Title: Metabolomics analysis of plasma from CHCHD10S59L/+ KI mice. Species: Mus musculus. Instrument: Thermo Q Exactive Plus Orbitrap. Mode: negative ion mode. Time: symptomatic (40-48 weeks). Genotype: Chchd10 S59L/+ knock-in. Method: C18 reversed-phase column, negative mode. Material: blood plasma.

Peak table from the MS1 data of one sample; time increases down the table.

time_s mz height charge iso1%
641 118.932 1.4e5 - -
642 316.213 1.5e5 - -
642 125.096 2.3e5 - -
643 359.172 1.4e5 - -
643 374.255 6.9e5 1 22
643 146.960 6.4e5 - -
643 143.070 2.1e5 - -
643 298.185 1.6e5 - -
643 359.187 2.0e5 - -
643 276.092 2.0e5 - -
643 237.075 1.4e5 - -
643 241.145 7.1e5 - -
643 90.932 3.0e5 - -
643 372.240 2.2e5 1 24
643 235.074 1.6e5 - -
644 448.949 6.8e5 - -
644 280.967 5.3e5 - -
644 348.955 3.9e5 - -
644 146.987 1.4e5 - -
644 241.106 3.0e5 - -
644 231.160 2.2e5 - -
645 207.102 3.1e5 1 17
645 118.926 3.6e5 - -
645 305.138 3.5e5 1 16
645 285.171 3.2e5 1 20
645 253.145 2.6e5 - -
645 337.037 3.5e5 - -
645 317.055 1.5e5 - -
646 197.118 8.2e5 1 13
646 393.229 4.9e5 1 27
646 475.230 2.9e5 1 25
646 453.248 2.7e5 1 23
646 509.061 1.6e5 - -
646 153.128 1.5e5 - -
646 299.082 8.6e5 1 14
646 441.074 3.8e5 1 18
646 435.057 3.0e5 1 20
646 100.932 2.6e5 - -
646 295.070 2.1e5 - -
646 503.045 1.8e5 - -
